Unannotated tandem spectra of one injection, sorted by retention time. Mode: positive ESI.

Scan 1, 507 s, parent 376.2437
376.246; 1000
374.359; 101
374.234; 86
363.312; 131
362.341; 148
319.284; 195
248.137; 79
195.123; 186
159.128; 80
157.088; 124

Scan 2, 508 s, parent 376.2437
376.245; 1000
362.344; 92
319.188; 63
301.249; 82
277.729; 66
255.185; 56
239.907; 55
195.118; 69
168.134; 62
100.070; 63

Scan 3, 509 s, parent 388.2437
388.246; 1000
386.295; 201
385.290; 317
372.332; 80
300.231; 73
276.118; 120
223.205; 86
200.067; 89
199.093; 92
176.109; 67

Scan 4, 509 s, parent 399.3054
399.309; 1000
397.275; 70
315.193; 72
310.729; 98
290.219; 79
290.165; 79
287.182; 83
199.061; 83
184.074; 94
93.066; 79

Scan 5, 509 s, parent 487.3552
487.362; 1000
299.159; 95
267.190; 94
264.203; 93
262.185; 118
261.185; 139
251.201; 115
245.185; 115
225.082; 100
223.209; 95

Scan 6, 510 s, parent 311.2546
311.255; 1000
309.276; 192
309.238; 70
309.126; 93
255.120; 126
237.111; 199
209.116; 256
121.027; 69
111.078; 71
109.098; 82

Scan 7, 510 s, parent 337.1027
337.106; 1000
335.259; 102
335.214; 166
335.184; 109
321.283; 111
319.301; 107
205.129; 80
136.122; 80
121.105; 80
119.086; 87

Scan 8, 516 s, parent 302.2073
302.210; 1000
264.249; 74
261.185; 91
259.205; 75
249.250; 69
245.185; 199
213.124; 72
167.086; 79
151.165; 77
124.117; 69

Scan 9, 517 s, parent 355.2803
355.283; 1000
353.207; 43
332.307; 33
331.302; 106
314.295; 34
314.244; 27
313.293; 52
221.156; 26
183.099; 67
147.085; 29

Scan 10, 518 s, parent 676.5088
390.250; 59
389.247; 265
388.246; 1000
312.264; 55
311.254; 206
276.120; 92
212.130; 40
194.118; 79
184.074; 43
167.111; 44

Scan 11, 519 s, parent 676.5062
673.377; 45
399.211; 41
398.249; 41
389.249; 251
388.247; 1000
377.230; 46
365.134; 45
312.259; 73
311.256; 230
276.121; 58

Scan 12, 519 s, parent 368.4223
368.427; 1000
324.255; 121
257.307; 103
256.302; 133
213.128; 121
212.126; 282
195.123; 150
194.120; 183
176.104; 176
134.095; 148

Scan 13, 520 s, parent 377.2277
377.231; 1000
375.288; 94
375.189; 92
374.314; 146
362.344; 130
311.157; 133
195.125; 97
189.089; 122
155.092; 89
90.882; 89

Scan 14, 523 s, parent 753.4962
751.370; 49
390.246; 61
389.250; 324
388.247; 1000
388.040; 40
321.182; 40
291.047; 44
276.119; 65
194.117; 118
184.073; 125

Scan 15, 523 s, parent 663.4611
663.465; 1000
660.378; 74
602.360; 71
389.248; 298
388.245; 997
381.252; 102
328.230; 73
312.262; 86
311.257; 315
194.118; 93

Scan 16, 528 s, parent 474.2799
474.284; 1000
414.268; 114
362.158; 105
302.141; 150
238.144; 166
237.219; 168
202.121; 266
185.080; 108
175.112; 130
147.117; 160

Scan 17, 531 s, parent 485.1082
485.110; 1000
483.320; 185
465.391; 201
426.313; 227
416.488; 169
313.230; 172
280.121; 164
267.229; 222
249.225; 206
161.121; 153

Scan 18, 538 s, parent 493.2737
493.280; 479
277.216; 121
260.208; 191
259.204; 1000
259.168; 65
256.264; 97
238.226; 95
237.222; 510
161.059; 53
111.085; 66

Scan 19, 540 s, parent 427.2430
427.247; 1000
411.265; 58
401.324; 39
315.124; 34
308.734; 43
301.148; 34
182.058; 42
154.020; 40
149.028; 44
95.084; 39

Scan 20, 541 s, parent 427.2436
427.246; 1000
425.285; 44
406.832; 42
369.191; 48
233.196; 50
189.021; 102
177.164; 42
167.142; 41
167.106; 71
95.084; 43

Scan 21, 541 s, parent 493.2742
493.279; 67
435.269; 35
277.211; 132
260.207; 106
259.203; 1000
238.226; 48
237.221; 386
219.219; 24
185.080; 41
139.076; 27

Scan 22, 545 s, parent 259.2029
259.203; 621
257.267; 1000
257.188; 45
256.265; 211
181.058; 76
178.137; 46
171.115; 79
137.097; 48
116.074; 48
95.084; 63

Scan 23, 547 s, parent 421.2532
421.256; 1000
419.221; 60
418.304; 61
405.241; 61
381.309; 57
309.139; 86
171.141; 48
111.085; 57

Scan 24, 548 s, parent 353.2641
353.266; 1000
351.240; 94
338.343; 805
333.275; 102
332.301; 124
331.305; 402
321.313; 250
313.291; 260
205.126; 119
135.117; 103

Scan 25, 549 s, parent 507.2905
507.295; 1000
505.324; 153
504.324; 123
392.208; 99
273.219; 386
272.204; 103
271.204; 189
259.202; 514
197.080; 113
151.076; 93

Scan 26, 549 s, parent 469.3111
469.316; 1000
394.255; 115
291.061; 76
259.200; 80
251.245; 80
245.079; 76
237.221; 582
229.139; 77
219.210; 115
168.064; 81

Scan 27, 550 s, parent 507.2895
507.293; 1000
504.324; 177
291.219; 104
273.219; 356
260.210; 104
199.100; 97
197.079; 170
179.070; 228
153.092; 97
151.076; 122

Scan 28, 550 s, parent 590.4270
590.428; 1000
588.350; 333
337.279; 210
333.179; 232
311.251; 187
265.109; 248
262.195; 270
223.095; 281
166.125; 232
137.106; 279

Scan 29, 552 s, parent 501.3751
501.374; 342
313.165; 92
310.199; 53
267.225; 98
263.247; 72
252.239; 142
251.237; 1000
249.220; 76
237.219; 84
181.127; 61

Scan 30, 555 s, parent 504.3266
504.329; 1000
502.379; 421
501.378; 413
252.240; 237
251.238; 542
223.208; 141
197.079; 270
179.071; 276
151.078; 141
133.063; 135

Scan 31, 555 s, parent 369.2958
369.297; 1000
367.265; 41
367.185; 32
352.362; 25
351.287; 32
349.317; 28
273.213; 28

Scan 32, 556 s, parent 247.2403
245.186; 861
195.175; 470
193.123; 522
181.161; 548
136.092; 748
121.099; 635
119.083; 461
108.061; 566
105.071; 1000
102.047; 566

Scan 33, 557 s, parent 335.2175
335.220; 1000
333.283; 87
333.168; 343
319.304; 60
274.217; 72
251.244; 61
224.129; 77
223.095; 77
168.029; 98
135.114; 82

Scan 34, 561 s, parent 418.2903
418.292; 1000
416.273; 200
388.361; 86
341.176; 86
315.119; 105
227.129; 146
171.066; 137
153.056; 173
150.169; 87
125.060; 123

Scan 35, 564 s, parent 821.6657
821.671; 251
819.615; 138
818.600; 135
575.491; 110
506.333; 168
505.331; 119
504.329; 275
204.096; 104
184.073; 1000
168.080; 108

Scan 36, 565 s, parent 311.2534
311.256; 1000
309.304; 161
273.223; 166
252.247; 154
251.237; 448
237.114; 261
209.117; 296
183.102; 228
127.039; 657
99.045; 311

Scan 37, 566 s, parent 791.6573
791.661; 135
619.662; 43
611.531; 42
605.567; 71
504.327; 107
186.072; 53
185.080; 106
184.074; 1000
168.078; 79
125.006; 76

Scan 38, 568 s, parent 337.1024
337.105; 1000
335.260; 204
335.219; 136
320.298; 101
319.303; 112
319.257; 93
222.190; 75
195.175; 84
181.109; 78
149.021; 137

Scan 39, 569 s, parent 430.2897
430.294; 1000
393.356; 86
387.212; 58
341.307; 67
338.292; 93
219.150; 60
185.043; 149
149.060; 104
127.077; 83
125.028; 85

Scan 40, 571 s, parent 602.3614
602.363; 1000
542.355; 137
482.322; 139
430.217; 139
292.149; 155
274.145; 338
247.128; 113
246.147; 179
228.138; 228
201.124; 129

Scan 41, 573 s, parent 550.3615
550.359; 1000
378.224; 249
371.099; 323
355.070; 186
235.136; 152
225.075; 177
223.062; 188
217.125; 218
190.122; 151
189.130; 156

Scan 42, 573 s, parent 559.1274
559.131; 1000
375.104; 131
373.102; 148
371.105; 94
342.231; 91
301.062; 167
297.086; 94
225.065; 91
223.062; 98
139.064; 90

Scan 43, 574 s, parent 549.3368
549.338; 1000
546.372; 53
489.321; 70
437.210; 59
378.223; 82
377.197; 96
371.108; 73
276.161; 92
258.153; 68
225.041; 61

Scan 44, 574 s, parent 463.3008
463.302; 1000
419.301; 49
325.271; 33
239.241; 46
227.240; 39
225.075; 36
204.100; 39
177.180; 57
161.056; 71

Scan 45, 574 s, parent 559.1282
559.132; 1000
373.106; 50
358.055; 50
302.063; 52
301.063; 80
299.069; 68
283.055; 48
227.040; 61
225.066; 73
223.063; 80

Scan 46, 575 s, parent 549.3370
549.340; 1000
547.383; 71
546.374; 64
489.318; 83
378.229; 99
377.194; 156
336.174; 74
299.073; 62
276.160; 68
149.097; 77

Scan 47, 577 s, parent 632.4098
632.413; 1000
630.398; 272
575.353; 359
463.230; 208
348.142; 246
269.103; 347
251.091; 485
223.093; 243
205.086; 365
177.093; 196

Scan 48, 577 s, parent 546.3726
546.377; 415
544.367; 335
489.315; 271
437.214; 511
355.207; 375
265.069; 350
243.084; 536
225.076; 1000
179.071; 473
161.061; 328

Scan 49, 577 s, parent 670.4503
670.450; 1000
667.976; 185
608.438; 188
607.427; 359
430.291; 278
421.251; 239
388.243; 276
361.214; 273
343.205; 212
333.169; 259

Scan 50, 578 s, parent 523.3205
523.321; 522
355.216; 168
264.122; 362
243.085; 340
225.076; 1000
207.068; 115
179.069; 145
161.060; 248
151.074; 138
133.062; 132

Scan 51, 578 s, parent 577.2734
577.275; 1000
367.221; 104
355.177; 96
313.078; 98
292.155; 229
274.145; 119
228.141; 123
201.130; 118
185.054; 137
149.020; 116

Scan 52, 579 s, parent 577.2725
577.275; 1000
575.368; 150
521.216; 80
465.158; 97
423.283; 79
409.268; 96
385.254; 91
355.184; 82
325.213; 98
203.069; 80

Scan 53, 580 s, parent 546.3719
546.377; 1000
544.360; 431
543.382; 253
489.316; 350
434.246; 196
432.234; 154
378.218; 313
304.156; 173
225.077; 523
207.068; 390

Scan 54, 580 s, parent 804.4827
804.486; 383
802.471; 238
801.501; 117
744.472; 104
684.446; 99
632.342; 112
572.315; 114
463.310; 108
184.074; 1000
168.073; 83

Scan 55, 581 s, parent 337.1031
337.106; 1000
335.294; 104
335.255; 206
335.224; 207
335.176; 203
310.375; 80
293.168; 140
276.217; 87
230.870; 89
137.061; 90

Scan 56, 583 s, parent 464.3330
464.336; 557
307.208; 140
306.208; 94
240.239; 92
239.237; 477
237.221; 219
228.242; 167
227.238; 1000
191.109; 103
190.122; 136

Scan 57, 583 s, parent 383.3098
383.311; 1000
381.282; 87
381.229; 53
381.120; 51
323.191; 76
223.133; 76
217.158; 78
160.111; 76
135.064; 82

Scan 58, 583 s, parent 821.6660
821.673; 380
819.513; 65
818.608; 59
818.507; 59
549.338; 74
295.257; 59
185.079; 147
184.074; 1000
168.078; 78
124.998; 88

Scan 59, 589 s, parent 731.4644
731.471; 1000
671.461; 310
670.429; 631
618.322; 267
610.406; 254
558.299; 333
498.286; 236
300.182; 236
185.075; 338
184.072; 802

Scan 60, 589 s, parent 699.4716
699.474; 1000
697.502; 102
642.427; 81
640.461; 121
421.257; 92
338.113; 83
337.105; 121
334.170; 141
279.159; 86
184.076; 125

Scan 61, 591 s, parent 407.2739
407.278; 1000
405.336; 62
387.259; 56
296.171; 62
295.151; 168
267.198; 54
257.040; 79
183.023; 123
106.070; 82
60.997; 75

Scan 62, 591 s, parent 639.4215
639.425; 1000
637.412; 92
636.409; 181
584.399; 140
385.233; 98
320.145; 163
303.142; 142
256.134; 88
220.177; 196
219.175; 878

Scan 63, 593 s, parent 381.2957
381.298; 1000
379.321; 26
379.281; 30
363.332; 32
339.237; 30
237.256; 40
184.079; 57
115.052; 38

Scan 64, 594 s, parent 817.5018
817.506; 423
757.483; 107
756.466; 147
697.465; 105
584.320; 125
451.289; 112
208.002; 105
185.074; 105
184.073; 1000
168.078; 128

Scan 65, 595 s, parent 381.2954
381.298; 1000
379.277; 44
361.339; 46
321.246; 47
275.273; 33
259.229; 44
193.156; 46
184.076; 73
149.138; 35
123.118; 80

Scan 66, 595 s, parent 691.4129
691.416; 1000
633.447; 51
505.341; 50
381.299; 52
349.185; 53
334.175; 56
333.170; 131
325.271; 58
273.189; 68
184.074; 146

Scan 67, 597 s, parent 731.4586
731.467; 1000
670.427; 197
610.408; 322
559.307; 239
558.307; 272
498.283; 237
318.171; 195
311.265; 250
279.128; 213
184.071; 772

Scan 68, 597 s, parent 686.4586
686.460; 684
502.250; 237
501.250; 251
445.191; 351
325.276; 260
280.121; 337
279.124; 1000
219.171; 367
205.122; 314
126.057; 230

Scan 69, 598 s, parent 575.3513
575.356; 1000
573.431; 377
573.361; 87
572.383; 99
463.229; 124
403.210; 70
291.087; 83
279.274; 85
251.095; 63
155.107; 79

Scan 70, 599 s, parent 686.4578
686.467; 411
547.500; 140
502.256; 143
445.189; 262
335.185; 435
325.270; 259
279.120; 1000
219.175; 219
205.123; 138
149.060; 259

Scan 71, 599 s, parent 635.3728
635.378; 1000
633.415; 137
632.417; 127
575.356; 147
269.102; 185
251.093; 533
233.082; 193
223.097; 132
211.098; 119
205.087; 213

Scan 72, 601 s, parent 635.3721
635.379; 1000
633.415; 134
632.412; 254
575.357; 154
403.208; 137
269.103; 321
251.093; 453
233.081; 259
223.099; 117
205.087; 178

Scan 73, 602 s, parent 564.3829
564.387; 1000
562.386; 85
482.379; 79
371.269; 77
370.254; 208
307.128; 80
259.138; 77
258.134; 281
240.121; 127
187.080; 80

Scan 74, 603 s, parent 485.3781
337.197; 471
243.084; 460
235.171; 724
227.087; 713
225.258; 506
225.076; 954
197.089; 678
179.099; 678
111.080; 1000

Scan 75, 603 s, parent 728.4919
728.503; 1000
726.531; 127
726.016; 167
717.502; 94
672.471; 87
671.455; 103
593.424; 95
511.322; 90
481.239; 101
184.071; 254

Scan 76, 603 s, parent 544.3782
482.386; 527
467.333; 598
355.209; 561
281.139; 581
225.076; 1000
207.064; 689
189.056; 427
185.080; 605
179.069; 703
161.061; 770

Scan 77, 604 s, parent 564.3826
564.388; 1000
547.406; 90
504.363; 215
482.382; 87
392.237; 206
370.259; 303
258.137; 300
240.122; 141
195.102; 87
128.068; 92

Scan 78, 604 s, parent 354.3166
354.319; 358
349.315; 129
332.307; 297
331.303; 1000
314.296; 162
313.293; 274
297.107; 70
296.281; 104
295.283; 270
129.076; 123

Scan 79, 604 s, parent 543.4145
543.422; 1000
482.383; 922
355.212; 546
281.139; 358
258.133; 365
225.077; 447
185.084; 486
167.067; 297
161.057; 292
156.065; 273

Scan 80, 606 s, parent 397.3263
397.329; 1000
395.247; 49
379.342; 75
336.336; 48
333.144; 47
260.235; 35
245.224; 46
184.076; 86
179.176; 35
137.132; 47

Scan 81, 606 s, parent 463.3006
463.303; 1000
461.351; 15
460.322; 18
441.026; 14
403.235; 8
351.181; 31
305.201; 12
255.191; 14
225.077; 11
183.062; 9

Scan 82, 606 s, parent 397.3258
397.330; 1000
328.148; 49
324.322; 57
319.093; 56
254.125; 49
252.182; 55
184.071; 179
163.149; 62
109.097; 41
95.096; 47

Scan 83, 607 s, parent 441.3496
311.184; 277
256.124; 94
255.122; 908
199.061; 336
182.052; 130
181.050; 1000
153.055; 304
141.053; 120
125.059; 124
109.065; 369

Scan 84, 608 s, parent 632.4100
632.412; 1000
630.394; 171
573.397; 100
572.387; 246
520.287; 108
460.266; 144
308.149; 146
293.171; 164
262.142; 130
211.095; 151

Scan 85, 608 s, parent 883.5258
883.533; 1000
880.580; 48
879.589; 57
551.343; 44
549.335; 74
546.377; 43
505.342; 43
464.305; 68
463.298; 71
416.181; 71

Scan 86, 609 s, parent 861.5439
750.433; 262
749.427; 475
731.412; 237
693.360; 495
637.295; 258
528.307; 295
527.300; 935
471.238; 1000
415.174; 811
184.073; 325

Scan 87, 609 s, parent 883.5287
883.531; 1000
879.583; 31
661.406; 35
505.338; 33
472.238; 40
459.252; 40
441.249; 32
439.277; 33
417.190; 30
184.070; 32

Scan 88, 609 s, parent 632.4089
632.411; 1000
630.402; 354
629.408; 291
573.415; 139
572.384; 114
460.266; 124
293.171; 99
290.141; 94
245.137; 100
244.136; 135

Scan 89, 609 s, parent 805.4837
638.304; 114
637.303; 165
581.232; 111
528.301; 133
527.296; 244
472.238; 129
471.239; 264
463.301; 109
415.173; 189
184.074; 1000

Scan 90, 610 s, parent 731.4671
731.462; 1000
673.445; 193
671.452; 197
670.433; 251
346.169; 390
318.168; 265
306.168; 212
300.159; 348
282.148; 186
184.071; 580

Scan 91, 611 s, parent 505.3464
505.349; 1000
503.338; 500
463.365; 63
394.225; 65
393.227; 228
391.205; 260
281.095; 122
279.092; 118
263.094; 92
235.097; 59

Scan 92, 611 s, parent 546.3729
546.374; 1000
544.361; 272
434.244; 83
376.176; 94
317.169; 68
281.134; 83
220.066; 68
205.051; 67
183.066; 219
137.061; 121

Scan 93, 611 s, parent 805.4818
803.508; 69
750.529; 46
749.432; 52
527.296; 94
505.348; 46
471.240; 51
463.297; 74
415.175; 66
184.074; 1000
164.114; 55

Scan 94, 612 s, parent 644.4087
644.415; 1000
584.395; 139
534.302; 98
472.263; 71
320.150; 81
302.143; 90
280.152; 176
256.137; 74
234.150; 131
228.135; 67

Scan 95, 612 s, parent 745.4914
745.498; 1000
742.520; 118
741.515; 127
663.498; 222
551.368; 211
492.354; 109
379.224; 167
277.150; 126
244.166; 185
184.074; 510

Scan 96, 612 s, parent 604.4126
604.419; 1000
547.406; 98
504.335; 103
503.333; 157
431.245; 109
391.208; 211
337.120; 131
279.091; 125
261.107; 108
233.119; 147

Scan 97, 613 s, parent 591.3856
591.389; 1000
589.442; 86
480.278; 85
479.262; 122
478.277; 212
450.406; 101
449.405; 195
355.070; 186
297.097; 96
285.008; 110

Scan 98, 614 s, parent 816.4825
816.487; 1000
759.490; 130
757.496; 127
756.457; 165
696.445; 142
372.179; 138
354.171; 135
332.187; 269
326.176; 223
184.074; 821

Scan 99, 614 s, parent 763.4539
763.460; 1000
761.585; 132
761.492; 356
760.495; 473
703.437; 170
592.336; 152
578.569; 142
577.542; 203
277.102; 188
184.073; 657

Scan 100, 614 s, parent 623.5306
623.534; 530
452.304; 201
376.212; 232
320.148; 712
280.155; 1000
274.148; 261
262.144; 235
256.132; 259
234.148; 545
207.137; 208

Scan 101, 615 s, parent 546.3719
546.375; 1000
391.282; 114
293.173; 320
248.130; 127
243.084; 90
223.112; 99
222.108; 128
183.066; 110
181.044; 84
165.063; 95

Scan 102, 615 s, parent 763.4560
763.462; 1000
761.502; 238
760.594; 168
760.500; 368
704.435; 124
700.478; 171
591.316; 147
532.325; 124
531.289; 169
184.072; 261

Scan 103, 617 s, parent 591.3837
591.387; 1000
589.427; 25
589.381; 22
481.262; 23
480.259; 84
479.260; 138
450.402; 24
449.394; 26
367.140; 40
297.091; 36

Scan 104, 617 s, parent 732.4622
732.463; 1000
730.446; 581
672.450; 150
612.422; 119
610.400; 117
346.164; 179
306.170; 344
304.152; 116
288.160; 126
184.075; 218

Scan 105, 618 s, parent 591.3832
591.386; 1000
480.262; 26
479.260; 176
461.254; 29
449.403; 36
423.209; 26
405.189; 29
367.134; 61
349.132; 26
261.071; 22

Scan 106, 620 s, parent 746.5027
746.499; 457
744.587; 323
743.473; 243
685.472; 297
552.368; 163
477.315; 275
466.285; 196
273.188; 173
185.073; 168
184.073; 1000

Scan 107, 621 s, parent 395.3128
395.312; 110
393.375; 107
359.342; 97
189.079; 119
172.068; 142
171.066; 1000
154.060; 103
153.055; 785
135.046; 188
125.059; 323

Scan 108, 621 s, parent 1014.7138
564.359; 57
563.356; 144
562.397; 76
561.395; 366
560.393; 1000
559.379; 62
558.375; 192
500.368; 35
478.321; 53
477.318; 172

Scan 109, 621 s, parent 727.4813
727.486; 1000
672.442; 223
477.318; 202
440.275; 203
389.246; 210
388.241; 438
361.215; 284
324.179; 205
271.186; 219
184.074; 298

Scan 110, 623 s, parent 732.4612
732.469; 1000
730.445; 289
728.498; 201
672.453; 150
500.298; 129
477.319; 182
306.169; 261
288.165; 206
261.164; 166
184.074; 319

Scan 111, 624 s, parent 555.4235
391.284; 477
366.265; 555
254.139; 623
252.122; 228
237.132; 222
236.128; 1000
234.112; 217
190.124; 301
181.123; 261
163.111; 266

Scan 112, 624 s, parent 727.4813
727.488; 1000
563.348; 177
477.318; 178
389.243; 233
388.248; 387
362.209; 250
361.207; 215
315.212; 161
288.192; 170
271.187; 218

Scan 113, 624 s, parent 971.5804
971.582; 1000
939.583; 129
938.585; 240
897.507; 161
677.416; 124
660.464; 168
659.461; 241
473.253; 191
261.180; 119
259.167; 174

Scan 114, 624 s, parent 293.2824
293.284; 1000
291.279; 115
291.241; 117
278.241; 99
237.218; 100
220.149; 87
179.178; 115
155.109; 100
109.102; 89
107.082; 90

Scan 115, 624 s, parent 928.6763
560.387; 36
479.331; 139
478.322; 246
477.319; 1000
475.357; 94
474.355; 285
365.196; 34
219.174; 37
171.064; 39
153.055; 47

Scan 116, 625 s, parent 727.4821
727.486; 1000
477.320; 79
413.268; 104
389.244; 182
388.246; 286
379.216; 78
361.210; 219
337.108; 141
288.193; 86
184.076; 92

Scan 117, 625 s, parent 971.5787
971.588; 1000
967.615; 134
940.604; 271
939.592; 351
938.595; 384
734.435; 131
677.393; 157
660.468; 151
260.173; 145
259.173; 177

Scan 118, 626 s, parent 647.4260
647.424; 1000
645.416; 632
644.415; 799
587.419; 151
414.258; 142
403.252; 204
343.201; 159
279.152; 141
262.145; 251
216.138; 165

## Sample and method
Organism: Tunicata
Mass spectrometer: Bruker Maxis qTOF
Preparation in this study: Tunicate extracts analysed on a Bruker Maxis qTOF mass spectrometer.
Material: tunicate extract
Method: Bruker Maxis qTOF
Setting: South Africa marine collection
Project: South African Tunicate Collection
Accession: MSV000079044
